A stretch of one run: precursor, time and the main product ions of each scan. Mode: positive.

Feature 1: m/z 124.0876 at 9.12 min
strong (>30%): 124.0870
weak (<5%): 99.0247

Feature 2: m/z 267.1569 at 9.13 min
strong (>30%): 209.1168 210.1548 233.9825 249.1457 251.1850

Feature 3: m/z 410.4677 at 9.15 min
strong (>30%): 95.0798 120.0431 186.2183 188.1500 203.1247 241.1284 257.0426 365.2928 366.3632 386.3233 407.3031 408.2883 408.3688
medium (5-30%): 129.0199 385.9633 386.2059

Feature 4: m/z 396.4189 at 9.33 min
strong (>30%): 396.4237
medium (5-30%): 172.1697 256.0924 291.1474 293.2580 295.2325 311.1404 311.2528 337.1035 361.2511 367.2067 378.3376 382.2717 394.3374
weak (<5%): 181.8717

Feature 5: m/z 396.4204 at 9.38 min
strong (>30%): 396.4182
medium (5-30%): 101.0605 124.1156 144.1442 169.0555 227.1309 312.1448 319.0613 337.1024 353.0120 378.3519 380.1359 394.3847 394.4163

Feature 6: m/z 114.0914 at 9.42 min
strong (>30%): 114.0924
medium (5-30%): 114.0757

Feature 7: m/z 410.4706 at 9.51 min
strong (>30%): 410.4731
medium (5-30%): 190.9029 223.0621 240.9680 249.0977 263.1483 311.8081 340.3655 349.2552 367.2104 384.9122 408.2447 408.4379

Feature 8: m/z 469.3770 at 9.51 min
strong (>30%): 469.3782
medium (5-30%): 101.0968 163.0410 173.0801 173.1587 195.0163 195.0997 237.2265 267.1237 267.1530 287.0197 287.1713 288.1747 294.3057 302.9780 337.0740 337.0996 407.9427 423.3336 424.3422 433.2412 438.3922 450.4620 466.9936 467.2217 467.2708
weak (<5%): 255.9457

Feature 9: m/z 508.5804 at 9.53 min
strong (>30%): 216.9213 265.1971 508.5760
medium (5-30%): 85.0997 115.9698 159.0983 189.1404 209.1492 228.1199 240.1586 248.1618 273.0244 280.2683 284.3337 285.7660 285.8636 287.1783 324.9046 365.1296 379.7797 379.8495 382.3727 426.7990 427.3546 468.9710 469.3908 472.3582 506.3584

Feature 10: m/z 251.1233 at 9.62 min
strong (>30%): 178.0933 189.1234 214.9921 221.9919

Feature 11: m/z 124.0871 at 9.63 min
strong (>30%): 124.0873
weak (<5%): 108.0647

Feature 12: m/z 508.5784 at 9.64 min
strong (>30%): 142.9370 253.2757 265.1963 283.2828 301.1600 326.3087 336.7989 401.2042 423.2137 469.3777 505.4073 506.5945 508.5843
medium (5-30%): 139.1105 211.9399 254.2433 256.2668 282.8640 283.1755 287.2517 301.3018 313.2047 341.1437 417.0744 447.2331 447.4395 460.9361 463.3457

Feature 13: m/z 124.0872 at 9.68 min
strong (>30%): 124.0870
medium (5-30%): 83.0598

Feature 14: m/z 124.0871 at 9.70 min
strong (>30%): 124.0879
medium (5-30%): 123.0552 123.0918 124.0380
weak (<5%): 123.9607

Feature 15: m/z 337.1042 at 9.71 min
strong (>30%): 337.1038
medium (5-30%): 203.1671 291.1568 301.1879 302.9912 321.9957

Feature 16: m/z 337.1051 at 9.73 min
strong (>30%): 337.1042
medium (5-30%): 207.1061 249.1317 267.1655 293.1992 319.2643 335.1821

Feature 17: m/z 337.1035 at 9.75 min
strong (>30%): 337.1035
medium (5-30%): 85.0169 101.0566 115.0749 164.9126 277.1693 301.1777 335.2217
weak (<5%): 155.1044 333.8200

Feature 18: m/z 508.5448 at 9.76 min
strong (>30%): 508.5466
medium (5-30%): 101.0606 142.9394 222.0308 236.2364 249.2135 254.2245 256.2777 257.2697 258.2699 266.1412 280.8015 335.2150 354.3830 442.2905 460.3334 465.7973 469.3715 474.2942 491.1035 505.3543 506.5323
weak (<5%): 302.1462

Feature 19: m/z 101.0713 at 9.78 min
strong (>30%): 101.0705
medium (5-30%): 99.6840 100.1677 100.6367

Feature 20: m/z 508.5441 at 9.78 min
strong (>30%): 508.5426
medium (5-30%): 142.9396 160.9463 227.1690 253.1842 256.2608 280.0813 284.2951 306.2831 327.3497 338.3801 395.2319 444.7944 453.2511 469.3284 469.3759 493.4056
weak (<5%): 194.8603 298.3161 319.8162 378.2981 503.1229 506.2905

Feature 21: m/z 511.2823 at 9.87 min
strong (>30%): 142.9403 508.5463 509.5542 511.2878
medium (5-30%): 126.9675 143.9485 144.9442 160.9521 208.9101 233.7913 250.9428 256.2643 267.1627 269.2042 282.8144 284.8005 287.1647 315.1539 341.9763 359.9498 420.4293 448.9457 465.0889 465.7849 487.3644 493.4105 508.6525 509.3965

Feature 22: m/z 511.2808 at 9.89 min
strong (>30%): 142.9383 508.5485 509.5506
medium (5-30%): 184.8892 216.9301 218.9321 225.1130 256.2898 256.8672 261.2714 270.3197 284.2902 285.3016 341.3801 342.8018 381.3297 445.0386 463.3899 506.4390 508.4488 508.6733 508.7362 508.9428 509.3427 509.4821 509.7518

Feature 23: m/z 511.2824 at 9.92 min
strong (>30%): 142.9394 508.5459 508.5846
medium (5-30%): 142.9708 144.9365 145.0763 160.9503 224.1551 257.2698 282.2725 395.9854 447.1380 463.7806 465.3817 477.1143 508.4608 509.3928 509.5486 511.2817
weak (<5%): 142.9970 226.9530 257.2986 284.2970 316.8217 344.7666 507.4709 509.1006

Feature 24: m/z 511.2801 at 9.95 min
strong (>30%): 142.9401 160.9496 508.5858
medium (5-30%): 144.9229 162.9498 193.8725 218.9296 252.8745 284.2972 285.3324 296.8947 306.0192 309.9755 346.1363 348.8947 436.2191 441.2455 456.8336 502.5439 508.5414 508.7550 509.5504 509.5864 511.2827

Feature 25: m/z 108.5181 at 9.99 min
strong (>30%): 97.0104 98.0140
medium (5-30%): 79.0178 83.9935 87.0034 87.9709 88.0269 88.9542 89.0079 91.0238 93.8970 96.0093 97.0308 99.0134 100.0129 106.0171 107.0170

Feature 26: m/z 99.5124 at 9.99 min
strong (>30%): 79.0168 88.0245 97.0099 97.0285 98.0050
medium (5-30%): 80.9427 88.0041 89.0012 89.0239 90.9506 96.0072 97.9557

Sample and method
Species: Homo sapiens
Acquired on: maXis
Run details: time: Week 9; method: reverse phase C18, positive ESI, Maxis Impact II; clinical group: healthy; material: skin swab, lower back
Data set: Lululemon clothes study
Accession: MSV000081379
